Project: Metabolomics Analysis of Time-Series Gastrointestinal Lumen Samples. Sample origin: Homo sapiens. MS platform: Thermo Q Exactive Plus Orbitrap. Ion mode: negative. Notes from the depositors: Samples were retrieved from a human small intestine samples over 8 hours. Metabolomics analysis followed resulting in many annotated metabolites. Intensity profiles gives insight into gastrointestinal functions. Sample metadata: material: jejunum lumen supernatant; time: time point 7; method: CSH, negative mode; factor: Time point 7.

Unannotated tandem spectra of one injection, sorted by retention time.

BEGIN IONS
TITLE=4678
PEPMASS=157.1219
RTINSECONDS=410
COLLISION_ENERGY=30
157.1219 100
113.9246 81
98.9376 19
93.0524 7
75.0073 4
END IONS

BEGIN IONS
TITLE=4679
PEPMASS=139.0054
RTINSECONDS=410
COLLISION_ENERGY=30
139.0052 33
96.9584 100
79.6179 5
76.4921 5
END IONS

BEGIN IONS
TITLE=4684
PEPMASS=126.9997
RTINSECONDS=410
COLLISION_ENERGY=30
99.9192 100
END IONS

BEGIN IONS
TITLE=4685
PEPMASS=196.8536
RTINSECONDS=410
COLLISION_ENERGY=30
176.9279 31
154.9458 100
148.2125 25
137.8858 30
77.3368 24
END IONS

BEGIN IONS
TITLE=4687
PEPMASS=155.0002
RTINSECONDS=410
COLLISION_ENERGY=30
140.6589 39
107.6219 45
88.7582 39
72.9914 100
END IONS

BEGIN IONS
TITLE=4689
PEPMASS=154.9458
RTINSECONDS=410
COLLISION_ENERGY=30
154.9458 100
137.7547 1
129.6522 1
72.9914 8
END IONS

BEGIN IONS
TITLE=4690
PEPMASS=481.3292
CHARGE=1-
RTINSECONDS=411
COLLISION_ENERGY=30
391.2298 100
263.4692 98
244.3793 80
201.2785 88
172.6026 87
144.3975 88
129.3075 85
119.4283 76
91.8201 89
END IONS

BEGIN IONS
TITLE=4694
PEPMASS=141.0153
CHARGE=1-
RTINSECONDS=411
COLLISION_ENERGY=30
133.1780 99
128.8894 94
120.0726 84
109.1458 100
104.8880 78
104.0692 93
96.0686 91
85.1102 85
77.8887 73
77.8743 85
77.0523 78
74.0030 88
72.0235 79
END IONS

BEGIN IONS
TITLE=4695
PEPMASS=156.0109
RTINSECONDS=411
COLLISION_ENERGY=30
156.0109 100
92.0490 45
79.9794 3
78.9717 3
END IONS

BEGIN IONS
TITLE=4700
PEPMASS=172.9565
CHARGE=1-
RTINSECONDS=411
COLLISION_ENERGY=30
172.9564 19
154.9458 100
END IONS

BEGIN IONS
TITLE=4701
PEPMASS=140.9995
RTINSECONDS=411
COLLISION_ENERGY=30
123.9474 82
118.0960 72
106.1331 80
104.0872 73
99.8852 73
99.0351 89
97.9141 100
78.0827 81
77.9754 65
END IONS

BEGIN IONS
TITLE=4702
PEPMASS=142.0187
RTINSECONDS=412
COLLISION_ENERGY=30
105.1039 83
80.2356 96
77.5278 100
74.1190 99
72.6600 97
END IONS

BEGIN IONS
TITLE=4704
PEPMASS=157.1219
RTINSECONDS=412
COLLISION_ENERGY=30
157.1218 100
113.9247 90
98.9377 24
93.0524 5
END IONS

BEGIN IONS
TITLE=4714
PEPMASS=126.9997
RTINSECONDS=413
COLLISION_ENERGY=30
109.0049 97
106.0428 70
104.9951 76
103.0440 80
101.0128 83
97.0915 79
93.8596 78
89.0011 77
88.1196 87
83.0059 65
82.8811 77
81.8994 100
78.0334 85
73.9396 62
END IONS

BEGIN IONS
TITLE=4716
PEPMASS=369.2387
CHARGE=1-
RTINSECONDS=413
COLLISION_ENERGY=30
201.6935 100
145.7859 54
83.6562 49
77.5361 58
END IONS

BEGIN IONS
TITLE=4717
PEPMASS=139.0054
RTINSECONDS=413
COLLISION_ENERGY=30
139.0052 30
96.9585 100
END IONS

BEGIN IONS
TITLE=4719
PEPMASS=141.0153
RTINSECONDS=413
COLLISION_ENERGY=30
126.0949 90
117.9981 79
116.9581 100
116.0612 96
115.8936 85
114.9809 92
107.1108 94
106.8481 93
92.1219 78
83.9404 76
77.0892 82
74.8764 94
END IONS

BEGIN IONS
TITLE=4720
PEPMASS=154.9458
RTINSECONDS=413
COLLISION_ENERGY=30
154.9458 100
109.8531 1
93.6953 1
72.9914 3
END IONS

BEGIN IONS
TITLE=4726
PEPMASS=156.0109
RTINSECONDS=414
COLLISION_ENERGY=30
156.0109 100
92.0490 47
78.9716 3
END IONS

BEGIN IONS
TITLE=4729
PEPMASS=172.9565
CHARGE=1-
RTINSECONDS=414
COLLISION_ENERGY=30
172.9565 20
154.9458 100
END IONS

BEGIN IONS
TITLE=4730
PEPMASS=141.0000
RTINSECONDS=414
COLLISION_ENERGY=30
136.9876 88
117.0945 100
113.4633 76
106.2790 82
87.2386 90
END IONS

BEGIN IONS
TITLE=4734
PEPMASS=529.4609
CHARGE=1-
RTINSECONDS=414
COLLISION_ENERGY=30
529.4609 100
267.2695 1
END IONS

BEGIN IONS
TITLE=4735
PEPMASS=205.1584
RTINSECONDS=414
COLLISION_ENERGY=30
205.1585 100
201.2668 2
154.7500 1
150.8209 1
137.8074 1
130.4820 1
88.9374 1
74.4021 1
74.3973 2
END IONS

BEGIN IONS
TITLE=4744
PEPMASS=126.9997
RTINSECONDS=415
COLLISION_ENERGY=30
97.6812 100
END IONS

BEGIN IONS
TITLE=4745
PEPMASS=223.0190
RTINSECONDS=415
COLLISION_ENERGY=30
201.6881 6
141.0154 100
134.8144 4
70.1535 4
END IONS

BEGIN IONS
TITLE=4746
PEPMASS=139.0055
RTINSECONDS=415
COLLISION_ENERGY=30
139.0058 18
115.7988 5
96.9583 100
END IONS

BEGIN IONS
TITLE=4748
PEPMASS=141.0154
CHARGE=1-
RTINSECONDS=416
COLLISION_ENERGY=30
99.1033 100
70.1730 91
END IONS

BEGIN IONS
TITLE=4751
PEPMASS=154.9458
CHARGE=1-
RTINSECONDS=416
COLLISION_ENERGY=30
154.9458 100
139.0063 1
92.0488 1
72.9914 5
END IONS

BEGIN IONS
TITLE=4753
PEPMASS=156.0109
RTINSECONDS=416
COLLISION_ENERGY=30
156.0110 100
92.0490 44
78.9718 3
END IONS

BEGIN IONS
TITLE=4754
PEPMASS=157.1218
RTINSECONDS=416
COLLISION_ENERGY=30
157.1217 100
113.9246 83
98.9378 18
93.0521 5
75.0070 5
END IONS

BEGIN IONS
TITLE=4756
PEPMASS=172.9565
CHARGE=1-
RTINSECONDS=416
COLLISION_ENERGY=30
172.9564 20
154.9458 100
END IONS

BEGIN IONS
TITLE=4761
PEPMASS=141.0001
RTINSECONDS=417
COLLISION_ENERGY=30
134.9764 97
91.0775 100
84.9307 98
72.0797 93
END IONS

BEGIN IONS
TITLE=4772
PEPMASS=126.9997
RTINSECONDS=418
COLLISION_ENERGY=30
112.4736 93
95.3674 100
END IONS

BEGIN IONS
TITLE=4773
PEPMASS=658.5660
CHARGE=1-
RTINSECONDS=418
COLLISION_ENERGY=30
344.5692 24
304.2042 100
166.3413 20
155.5658 24
119.4929 23
115.5137 21
113.4515 22
END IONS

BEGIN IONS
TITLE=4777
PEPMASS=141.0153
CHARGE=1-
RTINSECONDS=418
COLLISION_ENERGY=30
138.0813 91
137.0109 94
135.1349 82
127.0782 100
127.0030 96
123.0430 96
120.9168 81
114.8790 89
94.1107 81
83.9255 96
80.0913 79
78.9481 95
74.1045 97
END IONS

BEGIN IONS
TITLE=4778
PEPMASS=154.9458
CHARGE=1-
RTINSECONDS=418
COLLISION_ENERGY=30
154.9458 100
94.0322 1
93.9739 1
72.9915 7
END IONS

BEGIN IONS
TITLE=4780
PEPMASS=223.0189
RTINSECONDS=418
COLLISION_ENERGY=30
203.1034 6
141.0152 100
END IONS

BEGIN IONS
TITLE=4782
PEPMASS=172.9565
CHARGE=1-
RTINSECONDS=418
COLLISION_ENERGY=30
172.9565 20
154.9458 100
END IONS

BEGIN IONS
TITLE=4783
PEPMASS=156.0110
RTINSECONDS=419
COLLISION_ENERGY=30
156.0110 100
92.0490 46
79.9796 3
78.9718 3
END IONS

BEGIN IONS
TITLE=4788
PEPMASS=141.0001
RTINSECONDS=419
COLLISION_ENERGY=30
134.3538 100
END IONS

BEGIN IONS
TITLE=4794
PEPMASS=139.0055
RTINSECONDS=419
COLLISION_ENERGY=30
139.0051 32
135.9514 4
108.5798 5
96.9585 100
END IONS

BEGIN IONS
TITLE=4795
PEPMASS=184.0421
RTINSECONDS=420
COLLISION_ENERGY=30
184.0420 100
166.0316 9
94.9786 3
76.9683 4
END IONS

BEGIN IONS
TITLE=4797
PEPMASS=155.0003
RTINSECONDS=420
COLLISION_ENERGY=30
155.0005 28
127.9878 29
119.9986 27
75.0385 25
72.9915 100
END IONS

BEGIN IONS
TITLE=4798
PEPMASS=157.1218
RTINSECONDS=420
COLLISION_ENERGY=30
157.1219 100
113.9246 82
113.0956 5
98.9375 21
93.0527 13
75.0073 5
END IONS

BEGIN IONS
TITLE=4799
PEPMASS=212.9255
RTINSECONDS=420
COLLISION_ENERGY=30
157.0141 15
156.0111 8
149.1152 100
148.1119 8
147.0993 49
142.0038 19
140.9997 16
137.0457 10
136.0423 18
93.0522 18
92.0491 15
END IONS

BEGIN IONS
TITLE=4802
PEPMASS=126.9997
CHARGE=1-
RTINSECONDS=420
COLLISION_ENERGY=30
115.6581 100
END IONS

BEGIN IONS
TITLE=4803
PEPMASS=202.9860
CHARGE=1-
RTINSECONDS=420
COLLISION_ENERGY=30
202.9865 36
200.1395 6
195.9473 6
174.9913 100
160.9753 56
END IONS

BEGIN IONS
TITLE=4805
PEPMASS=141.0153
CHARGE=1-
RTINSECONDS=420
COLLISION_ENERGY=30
102.5953 90
76.3813 93
71.5814 100
END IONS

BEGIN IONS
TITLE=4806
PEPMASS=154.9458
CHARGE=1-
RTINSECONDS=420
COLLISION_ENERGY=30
154.9458 100
125.3457 2
84.5054 1
72.9914 2
END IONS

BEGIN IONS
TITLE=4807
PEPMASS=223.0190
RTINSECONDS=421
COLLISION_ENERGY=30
141.0153 100
119.0628 4
99.0045 5
END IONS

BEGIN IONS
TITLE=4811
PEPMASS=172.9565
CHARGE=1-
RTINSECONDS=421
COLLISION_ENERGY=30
172.9565 20
154.9458 100
END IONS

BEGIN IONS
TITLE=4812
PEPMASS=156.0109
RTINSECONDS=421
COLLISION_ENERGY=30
156.0109 100
92.0490 43
79.9795 4
78.9717 3
END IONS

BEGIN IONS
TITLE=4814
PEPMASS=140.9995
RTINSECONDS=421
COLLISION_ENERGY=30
138.9137 80
129.9861 100
129.0715 76
128.1015 72
111.0604 71
106.0575 88
100.0837 63
94.0405 75
91.0987 70
END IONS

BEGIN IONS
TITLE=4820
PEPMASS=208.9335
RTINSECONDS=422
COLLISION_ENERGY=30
201.2586 20
141.0153 20
126.9997 100
76.9684 15
END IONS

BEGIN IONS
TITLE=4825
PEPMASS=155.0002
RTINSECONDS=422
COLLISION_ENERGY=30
97.2214 22
77.8366 21
72.9914 100
END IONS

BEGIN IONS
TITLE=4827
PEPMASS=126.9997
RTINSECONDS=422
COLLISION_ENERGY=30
97.7130 93
86.6801 89
80.6502 100
79.8140 81
END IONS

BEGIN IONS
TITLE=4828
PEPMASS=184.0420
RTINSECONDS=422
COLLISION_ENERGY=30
184.0420 100
182.0261 3
166.0311 8
94.9790 2
76.9682 5
END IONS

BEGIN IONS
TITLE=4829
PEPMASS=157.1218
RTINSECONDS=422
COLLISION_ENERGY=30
157.1218 100
113.9247 85
98.9375 18
93.0524 14
89.0229 5
75.0072 12
END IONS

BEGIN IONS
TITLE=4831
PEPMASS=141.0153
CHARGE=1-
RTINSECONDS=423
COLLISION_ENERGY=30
96.7151 100
84.7396 91
END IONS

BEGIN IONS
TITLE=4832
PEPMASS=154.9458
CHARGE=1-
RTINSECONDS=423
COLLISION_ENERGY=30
154.9458 100
98.0447 1
72.9914 6
END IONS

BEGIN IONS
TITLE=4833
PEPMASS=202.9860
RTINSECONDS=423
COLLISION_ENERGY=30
202.9861 38
174.9910 100
160.9750 44
132.9798 5
END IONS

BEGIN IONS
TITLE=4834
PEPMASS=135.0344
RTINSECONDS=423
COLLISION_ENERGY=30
93.4974 85
90.8255 100
74.7055 84
END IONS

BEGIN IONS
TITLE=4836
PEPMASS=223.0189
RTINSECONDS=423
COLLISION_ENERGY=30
197.1622 7
197.1405 14
141.0513 4
141.0154 100
113.8939 4
END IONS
